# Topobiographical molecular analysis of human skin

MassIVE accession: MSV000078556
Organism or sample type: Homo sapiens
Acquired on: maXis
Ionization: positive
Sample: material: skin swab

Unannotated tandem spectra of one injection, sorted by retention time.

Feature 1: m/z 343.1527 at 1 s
105.0334 46
106.0353 7
140.9681 3
162.1104 4
163.0743 100
164.0766 21
165.0792 3
186.0396 3
301.1003 3
320.0673 4

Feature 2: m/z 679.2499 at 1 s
177.2303 4
234.8757 3
243.0979 4
303.9358 3
323.2228 3
328.9237 4
337.1033 52
338.1058 10
365.1346 100
366.1395 27
367.1438 5
378.4418 3
405.4546 3
528.4325 3

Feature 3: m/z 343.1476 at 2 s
91.0542 4
105.0331 64
106.0368 3
163.0748 100
164.0810 11
165.0861 2
199.0479 3
267.8374 4
308.1337 3
314.0669 3
340.3064 3
341.1174 3

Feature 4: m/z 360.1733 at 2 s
105.0332 45
106.0379 7
155.8067 3
160.9910 4
163.0754 100
164.0783 17
177.0875 3
196.9414 3
207.0878 3
221.1121 4
301.1348 4
323.0870 4
331.2210 4
343.1513 7

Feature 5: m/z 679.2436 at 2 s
163.0751 2
179.0028 4
209.1097 3
243.0969 4
305.2404 3
332.1552 4
337.1027 51
338.1073 16
339.1074 11
365.1349 100
366.1359 30
367.1486 5
559.7694 3
585.1069 4

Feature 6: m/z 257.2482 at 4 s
97.1014 10
103.0740 9
105.0299 9
117.0908 15
121.0998 9
136.1125 8
139.1107 8
163.0700 22
195.1736 8
206.1732 9
208.1304 8
219.2076 14
239.1257 11
257.2445 100

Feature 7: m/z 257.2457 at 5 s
79.0114 7
103.0723 6
163.0738 16
211.0171 6
220.1311 6
236.0715 12
236.2395 7
237.1326 6
237.2198 6
238.9343 7
239.1286 8
241.0027 6
245.0722 8
257.2462 100

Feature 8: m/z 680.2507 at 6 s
148.9865 4
237.0010 3
239.9791 4
243.0992 4
337.1036 62
338.1047 18
339.1189 6
365.1353 100
366.1379 34
367.1442 6
401.0746 3
436.1674 4
507.5690 5
587.4990 4

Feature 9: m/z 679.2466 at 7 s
105.0339 4
337.1015 72
338.1091 10
339.1136 5
365.0880 3
365.1335 100
366.1381 28
367.1437 5
419.9004 3
482.4510 3
519.9794 4
529.6212 4
552.2496 4
574.8246 4

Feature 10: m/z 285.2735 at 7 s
125.1310 34
159.1346 43
163.0726 76
163.1447 64
181.1556 37
201.1824 33
233.1541 34
243.2282 49
243.9645 34
247.2431 61
248.2413 37
265.2501 80
283.1102 34
283.1493 100

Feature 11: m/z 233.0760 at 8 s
105.0318 16
140.9872 8
144.9590 7
174.9902 9
182.9825 9
187.0931 7
190.9690 7
200.0531 8
207.9648 18
209.0651 11
210.9743 7
215.0621 8
224.0555 8
233.0764 100

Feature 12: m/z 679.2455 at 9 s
243.0962 3
244.1051 4
337.1020 72
338.1027 20
339.1009 5
344.1605 4
365.1339 100
366.1378 26
367.1441 6
423.8940 4
549.8086 4
574.0644 4
624.1019 4
635.0715 4

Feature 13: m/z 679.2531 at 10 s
105.0335 3
149.0569 3
244.1021 3
337.1008 55
338.1089 14
339.1153 7
353.0357 3
365.1356 100
366.1385 27
367.1390 7
468.9742 3
507.5600 3
529.8453 3
573.6740 3

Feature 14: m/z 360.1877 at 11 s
105.0323 49
122.0830 3
123.0471 3
162.1205 3
163.0744 100
163.1078 3
164.0778 15
165.0778 4
227.0413 3
236.0745 3
249.0063 3
250.0867 3
331.2099 4
343.1556 9

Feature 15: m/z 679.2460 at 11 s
287.0478 3
287.0747 4
337.1025 57
338.1074 17
339.1067 3
364.9652 3
365.1355 100
366.1381 23
367.1422 5
380.9092 3
471.1466 3
510.1208 3
538.4976 3
552.9039 3

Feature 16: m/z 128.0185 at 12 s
84.9582 7
97.9902 6
101.9818 7
110.0076 100
110.9713 5
111.0098 17
112.0040 28
115.0282 9
125.9848 6
128.0179 82

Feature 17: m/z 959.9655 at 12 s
220.9359 4
239.0284 6
304.8938 9
320.8660 6
390.2119 5
624.0475 7
664.6785 5
704.0776 5
835.0277 5
857.0400 4
867.0532 4
910.5132 4
934.0601 5
959.9647 100

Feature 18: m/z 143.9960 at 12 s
100.0715 36
110.0084 70
114.0882 30
120.0879 36
123.0949 78
125.9876 100
128.0208 81
128.9832 43
130.0843 40
137.0838 30
142.1175 33
143.9976 78

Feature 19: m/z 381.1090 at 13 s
112.8973 8
136.9139 5
144.0629 23
163.9507 5
193.0307 8
201.0470 6
202.0151 10
203.0544 26
252.0240 6
261.0082 11
261.1058 7
307.7531 6
379.2929 6
381.1080 100

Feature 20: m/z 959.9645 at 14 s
112.8934 24
114.8925 12
195.9770 9
203.0489 9
216.0142 8
219.0276 28
304.8131 8
381.0877 10
543.1336 7
631.3945 8
689.2152 8
807.3627 8
914.3085 8
959.9665 100

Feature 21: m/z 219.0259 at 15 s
96.9212 20
98.9200 9
104.1060 6
132.0038 6
132.9857 9
143.9985 6
147.0226 6
173.0157 7
191.0572 7
199.9774 6
200.0224 7
217.1275 17
217.1550 10
219.0269 100

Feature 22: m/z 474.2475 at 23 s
132.1010 100
133.1049 15
163.0744 36
164.0776 6
182.0855 2
294.0455 4
297.0727 5
323.9736 3
325.1076 4
337.0992 4
346.0079 8
346.9973 3
356.1467 3
387.0786 5

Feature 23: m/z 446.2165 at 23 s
97.0615 7
123.0824 7
132.1018 100
133.1036 10
149.0588 17
165.0589 7
182.0795 33
183.0874 7
198.0952 7
220.0389 8
235.1053 9
314.0102 8
315.0680 7
336.0978 7

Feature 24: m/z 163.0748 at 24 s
95.0480 10
103.0537 21
105.0329 52
106.0346 16
119.0471 11
120.0799 97
123.0437 45
123.0766 12
128.0208 6
137.0581 7
147.0423 18
147.0634 6
149.0597 9
163.0747 100

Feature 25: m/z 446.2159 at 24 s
119.0508 5
132.1007 100
133.1033 16
149.0595 10
165.0522 12
182.0789 12
240.0468 6
317.0578 5
317.1180 5
319.0851 5
346.1291 5
357.0777 5
421.6946 5
437.2017 5

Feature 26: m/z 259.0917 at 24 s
113.0312 4
121.0397 5
130.0487 58
131.0492 9
132.0598 3
132.1009 100
163.0710 4
206.0931 4
215.1350 6
225.1467 8
241.0774 8
257.0625 4
257.2459 14
259.0897 12

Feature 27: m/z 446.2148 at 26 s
122.0808 5
130.0534 6
132.1010 100
133.1034 6
136.0766 7
136.9371 6
144.0604 6
147.1141 7
149.0575 26
166.0875 19
179.0638 6
182.0762 16
227.1611 6
392.1384 6

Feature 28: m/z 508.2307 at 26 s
103.0550 11
105.0333 8
120.0802 100
121.0819 16
131.0506 8
132.0995 13
149.0562 12
154.9862 8
163.0742 25
166.0857 83
167.0900 18
179.0706 7
203.0251 7
419.2242 7

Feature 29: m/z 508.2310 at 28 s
120.0805 43
132.1042 4
163.0750 18
166.0844 100
167.0889 11
168.0980 4
221.0895 4
228.0940 4
238.0151 4
240.0808 4
322.1226 4
386.1420 4
409.2341 4
483.1892 4

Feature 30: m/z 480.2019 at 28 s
103.0545 21
120.0806 76
121.0822 12
131.0475 10
139.0505 9
149.0611 12
166.0861 100
167.0915 13
193.9810 7
197.1198 8
198.1148 7
315.6577 9
319.1556 7
337.1060 9

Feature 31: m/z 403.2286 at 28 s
114.1118 8
122.0789 7
125.0768 7
139.0507 7
147.0418 8
159.1120 9
163.0876 9
166.0838 21
175.1132 7
215.1380 8
239.0897 11
386.1928 7
401.7000 8
403.2295 100

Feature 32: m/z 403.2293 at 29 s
112.0927 7
132.0976 9
136.0777 6
138.0468 6
152.0525 7
155.1150 7
159.1106 6
163.0752 17
239.1268 6
240.1249 6
258.1359 6
343.2065 6
401.1847 8
403.2295 100

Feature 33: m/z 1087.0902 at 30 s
120.0809 10
166.0857 13
316.0817 4
331.1556 4
688.0065 5
778.5931 5
789.9944 8
854.1066 5
869.4902 4
922.0073 100
922.3033 5
923.0034 29
924.0058 5
979.8325 4

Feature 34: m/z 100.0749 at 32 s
81.5982 3
97.9881 4
100.0745 100

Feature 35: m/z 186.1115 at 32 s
116.0997 6
122.0918 7
128.9832 6
137.0255 7
138.1285 6
142.0511 6
143.0361 6
146.9405 6
153.0896 12
156.0349 7
163.0456 6
170.0756 8
181.9404 13
186.1108 100

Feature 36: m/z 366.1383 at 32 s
120.0814 54
123.0845 17
142.9339 13
151.0978 25
166.0549 13
166.0843 51
167.0916 24
185.1186 13
207.1133 15
235.1162 13
236.0499 15
267.0762 20
351.1553 17
366.1365 100

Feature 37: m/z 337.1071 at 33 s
100.0744 4
120.0805 11
137.0581 4
150.0634 4
151.0709 4
166.0862 15
195.0235 5
197.0835 4
205.0413 5
236.0347 4
298.8824 4
334.6669 4
335.0234 4
337.1023 100

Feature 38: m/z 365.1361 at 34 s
120.0791 6
122.0798 6
141.0884 3
165.0820 5
166.0864 10
185.0132 3
199.1010 3
210.1084 3
215.0797 3
220.1446 3
342.0284 3
355.1382 4
357.2281 3
365.1342 100

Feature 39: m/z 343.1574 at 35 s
105.0327 58
106.0374 8
163.0752 100
164.0783 19
166.0867 6
167.0918 9
232.0323 4
250.1464 4
251.1064 4
272.0870 5
279.1103 4
309.2058 4
311.1561 6
340.7000 6

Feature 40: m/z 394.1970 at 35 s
103.0538 8
120.0809 66
121.0850 9
126.0892 10
134.0445 8
149.0581 10
166.0851 100
195.1208 9
231.0763 14
231.1315 21
262.1574 8
377.3227 11
378.3204 9
391.1903 8

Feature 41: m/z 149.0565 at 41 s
103.0569 5
105.0320 29
110.0289 6
110.9757 5
128.0271 7
131.0430 7
131.0677 6
132.0072 8
132.0472 8
133.0612 6
134.0952 5
135.1008 7
140.0607 10
149.0594 100

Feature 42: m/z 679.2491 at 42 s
164.9195 7
187.0905 7
277.9026 6
310.9668 9
337.1049 50
338.1069 13
342.9925 7
344.1740 10
352.1511 6
359.1396 6
361.1771 7
365.1339 100
366.1406 29
561.5580 7

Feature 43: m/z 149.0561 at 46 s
105.0329 28
106.0367 6
113.0630 6
115.0690 6
119.0487 5
128.0252 8
131.0688 6
132.0016 9
132.0471 8
146.9960 5
149.0586 100

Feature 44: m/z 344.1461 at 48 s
105.0329 32
106.0352 6
162.8453 2
163.0743 100
164.0775 20
185.1641 3
213.1575 6
226.1495 2
229.1342 2
257.2363 2
324.0667 2

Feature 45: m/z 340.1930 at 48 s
105.0325 25
111.0469 9
125.0622 7
163.0740 100
181.0690 10
243.1092 8
249.1601 8
249.9893 8
272.1690 8
323.1960 7
324.1884 8
324.2242 7
337.0997 13
338.1053 71

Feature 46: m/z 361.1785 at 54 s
105.0329 42
106.0380 5
163.0743 100
164.0782 13
165.0787 3
230.1100 3

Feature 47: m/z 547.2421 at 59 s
118.0659 7
132.0810 9
146.0583 20
159.0914 10
188.0691 54
189.0720 14
190.9828 5
205.0961 100
206.0976 18
337.1022 13
346.0071 5
365.1356 11
467.2320 5
507.0450 5

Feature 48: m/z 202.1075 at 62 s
91.0537 4
115.0540 27
117.0564 19
118.0639 19
129.0552 3
130.0647 8
132.0802 11
143.0719 14
144.0801 16
146.0596 37
159.0895 4
167.0722 3
170.0601 4
188.0704 100

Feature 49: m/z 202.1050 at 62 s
103.0528 4
115.0541 27
117.0558 20
118.0642 25
130.0625 13
132.0797 9
142.0645 5
143.0708 12
144.0802 10
146.0589 28
159.0929 5
169.0907 4
170.0598 4
188.0699 100

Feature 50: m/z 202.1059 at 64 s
115.0554 3
116.0501 2
117.0700 3
118.0649 16
132.0792 4
142.0637 3
143.0740 6
144.0807 10
146.0595 25
159.0883 4
167.1072 2
170.0594 4
185.0817 4
188.0697 100

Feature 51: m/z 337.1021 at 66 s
103.0547 2
122.0787 2
144.0831 2
147.1094 2
150.0611 4
182.9960 2
188.0696 10
193.0712 2
205.0958 11
223.1133 2
239.1365 2
278.1148 2
286.1122 2
337.1037 100

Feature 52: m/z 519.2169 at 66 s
91.0485 11
117.0596 9
118.0634 11
144.0798 9
146.0606 40
188.0702 100
189.0736 8
205.0948 96
206.1013 26
245.1191 8
281.8673 9
337.1018 16
385.0920 8
443.1752 8

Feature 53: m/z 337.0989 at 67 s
118.0672 3
146.0610 8
149.0593 3
165.0089 4
188.0693 11
189.0690 7
201.1006 4
205.0968 6
223.9812 4
239.2344 4
257.2523 5
294.1751 4
335.2091 3
337.1026 100

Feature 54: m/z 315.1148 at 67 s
105.0322 39
149.0593 100
150.0623 18
151.0661 6
158.0905 7
175.9673 8
177.0865 6
181.0807 6
219.9794 8
222.9440 6
249.0659 6
268.1008 6
279.2033 7
313.1618 7

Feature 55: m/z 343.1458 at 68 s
105.0331 78
123.0405 7
127.0554 5
157.0822 6
163.0752 100
164.0786 16
165.0829 5
165.9987 6
169.0944 7
183.0659 6
188.0734 5
264.0374 6
324.1131 6
327.2058 8

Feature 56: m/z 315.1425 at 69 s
99.0400 5
105.0322 41
111.0825 5
149.0584 100
150.0625 12
158.9717 5
159.0745 5
177.0954 8
178.0862 5
191.0626 6
196.0022 5
216.1395 5
235.2353 7
278.0950 5

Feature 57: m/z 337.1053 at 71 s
91.0518 3
118.0637 6
143.0704 5
144.0798 3
146.0631 3
147.0660 4
155.0507 4
188.0692 11
188.1226 3
189.0727 3
206.0876 3
219.1370 3
247.0151 3
337.1037 100

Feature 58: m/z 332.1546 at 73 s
97.9922 3
105.0332 31
121.0616 2
131.9992 3
145.0166 3
149.0592 100
150.0637 14
155.0333 2
188.0688 4
233.1118 3
241.0954 3
268.0651 3
272.0477 3
278.0652 3

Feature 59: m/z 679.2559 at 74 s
199.0617 7
259.1050 7
337.1059 70
338.1114 12
339.1078 10
365.1353 100
365.2045 7
366.1368 18
367.1465 7
384.1559 6
390.1921 7
461.0087 6
475.1229 6
569.7188 8

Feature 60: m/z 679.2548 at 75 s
178.9947 5
184.0706 7
261.0577 6
332.8727 6
333.1703 6
337.1030 51
338.1081 10
343.1508 7
365.1338 100
366.1381 14
455.0775 6
485.2017 6
547.1828 7
569.1735 6

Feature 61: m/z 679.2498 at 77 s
149.0570 6
282.1213 7
300.2385 6
337.1029 69
338.1058 28
357.1534 6
365.1344 100
366.1385 34
476.1576 6
511.2760 6
524.6007 7
534.4734 6
560.6448 7
599.2922 8

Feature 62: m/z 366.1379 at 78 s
118.0675 12
143.0731 12
144.0784 19
146.0585 22
147.0597 12
159.0670 14
188.0697 51
205.0961 61
207.0648 12
254.0766 12
287.0546 13
307.0945 13
308.0463 14
366.1364 100

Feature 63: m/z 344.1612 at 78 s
105.0316 54
112.9193 4
163.0744 100
164.0778 20
165.0799 10
172.1328 5
183.0981 48
184.1008 5
188.0680 5
205.0956 9
246.1410 4
256.0325 4
262.1060 5
286.1055 5

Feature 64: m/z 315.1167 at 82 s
105.0336 45
109.0676 7
149.0589 100
150.0637 23
151.0661 8
157.0800 10
165.0600 6
181.0995 5
187.0714 6
212.9798 6
248.0786 5
290.8362 6
295.0897 5
309.6744 6

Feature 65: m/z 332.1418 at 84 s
105.0332 18
106.0349 2
149.0591 100
150.0635 14
244.0805 2
251.0719 2
289.0928 3

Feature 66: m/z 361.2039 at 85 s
105.0332 43
127.0055 2
133.0974 3
163.0750 100
164.0777 21
166.0884 3
195.0803 3
212.0987 2
230.1098 6
241.0923 2
243.1371 3
270.1328 3
283.1328 4
361.2049 3

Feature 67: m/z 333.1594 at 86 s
84.0425 2
105.0325 27
106.0396 3
127.0093 3
135.1192 3
149.0588 100
150.0630 20
151.0978 4
164.1493 3
169.0557 2
253.1046 3
307.1152 3
318.1173 2
325.6756 3

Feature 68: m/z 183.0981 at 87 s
97.9665 17
98.0689 3
109.0613 5
113.9604 7
117.9817 3
138.0919 5
139.0742 3
141.9598 13
159.9674 5
165.0875 9
167.1039 4
171.0026 3
181.0827 9
183.0988 100

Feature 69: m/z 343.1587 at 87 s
99.0419 5
105.0330 50
106.0358 7
163.0737 100
164.0775 9
165.0813 6
181.0819 10
183.0986 46
184.1014 8
247.1244 4
271.0746 4
271.1040 4
325.2093 4
341.1208 7

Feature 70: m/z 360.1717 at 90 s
105.0326 41
106.0347 5
107.0382 3
163.0739 100
164.0771 22
178.0384 3
185.0511 3
223.0894 3
230.1117 3
233.2254 3
238.0274 3
278.1181 3
279.1502 3
307.0874 3

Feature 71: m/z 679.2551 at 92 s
182.0828 6
251.8190 5
283.0368 6
287.9480 5
310.9178 5
322.1085 6
327.0370 5
337.1039 45
338.1071 13
353.1181 5
365.1346 100
366.1376 27
367.1438 13
489.0325 5

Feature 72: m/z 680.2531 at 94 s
129.1074 7
224.9282 7
300.0624 6
317.0826 7
337.1014 85
338.1188 15
339.1112 10
365.1348 100
366.1348 17
411.1304 7
469.6760 6
511.1808 7
608.2065 6
677.2694 7

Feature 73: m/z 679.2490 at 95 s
165.0753 10
231.1186 5
239.0191 5
271.0549 5
291.9492 6
320.0563 6
337.1051 60
338.1029 12
347.9922 7
365.1336 100
366.1388 25
367.1392 13
461.0771 6
565.0212 6

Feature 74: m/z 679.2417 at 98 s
117.0658 5
184.0653 6
188.0707 7
293.0748 5
297.0397 6
337.1050 27
338.0142 6
338.1052 8
365.1335 100
366.1356 44
367.1650 10
461.9485 5
477.0644 5
518.2084 6

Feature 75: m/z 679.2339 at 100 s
105.0319 8
291.1414 7
337.1058 53
337.1934 7
338.1070 14
365.1346 100
366.0715 7
366.1408 36
367.1383 8
400.0919 9
478.1202 7
536.1337 6
538.0411 7
539.1716 6

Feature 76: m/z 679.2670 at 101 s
140.0443 6
163.0708 6
253.9880 6
266.0022 8
305.0737 6
336.9442 6
337.1039 63
338.1100 13
355.1721 6
364.8612 7
365.1348 100
366.1337 20
507.9590 6
598.8734 7

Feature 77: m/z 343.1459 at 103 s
97.0635 5
105.0321 50
106.0382 8
125.0639 4
151.9888 5
155.0704 4
163.0747 100
164.0778 20
173.0600 5
244.1643 4
247.2401 5
265.1176 4
283.2375 5
320.6863 5

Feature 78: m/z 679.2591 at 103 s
149.0593 6
239.1268 5
290.0975 6
337.1041 54
345.0760 5
364.0013 7
365.1354 100
366.1405 32
439.1872 5
441.1518 6
485.9772 6
523.5126 6
551.1804 7
553.0583 6

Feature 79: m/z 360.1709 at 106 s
95.0623 3
101.0504 3
105.0326 38
123.0449 2
133.0566 3
161.1171 3
163.0741 100
164.0785 19
168.0800 3
181.0888 3
193.9839 3
227.1792 3
272.1166 3
327.1880 3

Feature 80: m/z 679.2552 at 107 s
106.0393 7
110.0665 6
164.0857 7
175.0666 7
258.0853 6
262.0545 7
333.9946 6
337.1020 55
338.1065 22
365.1331 100
366.1366 32
367.1422 12
392.9777 6
677.7150 7

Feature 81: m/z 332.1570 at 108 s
105.0326 11
110.0748 3
129.1030 2
149.0593 100
150.0622 14
151.0941 2
160.0061 2
167.0686 2
199.0703 3
235.0981 3
239.2406 2
304.0189 2
315.1233 17
316.1291 4

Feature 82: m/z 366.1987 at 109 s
109.9039 13
133.0246 12
141.1050 12
141.1239 12
191.0956 16
193.0878 12
236.9430 12
269.2873 12
277.0219 12
305.0598 13
311.0932 14
357.6890 13
364.2101 13
366.2001 100

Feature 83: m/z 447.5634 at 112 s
129.1012 51
171.0785 36
183.1010 44
243.1094 36
337.1032 60
352.1576 42
356.2297 49
360.9243 39
402.7969 38
411.9498 39
416.2220 35
418.0898 35
441.8928 100
442.2284 61

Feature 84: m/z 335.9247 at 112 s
110.0703 61
127.0857 37
129.1022 59
149.0593 100
177.0214 36
201.1064 36
204.0663 35
214.1217 40
236.1114 36
250.2442 35
316.1238 52
317.6816 41
331.6721 41
334.1512 37

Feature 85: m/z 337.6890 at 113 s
122.0656 25
140.0349 20
151.0687 20
186.1238 20
214.1124 20
222.1168 20
241.9948 20
271.1797 20
312.0373 22
318.1709 20
321.8412 24
323.1693 22
335.7011 32
337.6906 100

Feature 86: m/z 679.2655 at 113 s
244.1242 3
334.7693 4
337.1027 58
338.1071 14
365.1354 100
366.1376 29
367.1483 9
504.2069 4
573.1843 4
609.2228 4
647.0679 4
652.2975 4
675.7657 4
676.3344 5

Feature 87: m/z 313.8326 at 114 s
105.0329 12
110.0709 6
149.0594 100
150.0625 14
158.1207 4
176.0808 4
206.0964 4
213.0294 4
214.9809 4
234.0387 4
263.1550 5
295.1673 5
308.7868 4
313.8347 8

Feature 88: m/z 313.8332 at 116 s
101.0688 10
105.0329 19
107.0506 5
129.1053 8
149.0584 100
187.1208 5
216.1191 8
253.0906 11
276.0664 5
279.8317 5
291.1585 5
294.8327 10
299.1474 6
313.8326 26

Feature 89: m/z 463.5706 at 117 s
145.0586 32
261.1097 26
308.6634 34
317.1674 39
317.6735 30
322.1475 35
364.6926 35
378.6888 100
379.1947 79
379.6901 38
407.2005 93
450.7194 36
457.9030 40
458.2332 57

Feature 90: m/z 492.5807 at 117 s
175.1181 12
271.1740 10
291.0859 12
317.1671 10
365.6628 15
408.2033 14
422.2055 39
422.7106 13
450.7169 11
486.5791 15
486.9103 16
487.2466 12
489.2792 22
492.5822 100

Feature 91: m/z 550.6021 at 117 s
138.0633 8
227.1096 9
253.0969 10
337.1089 14
353.0771 10
365.1306 11
404.1981 8
450.7137 10
462.2645 11
492.9211 10
522.7357 8
544.5905 11
545.2713 12
550.6036 100
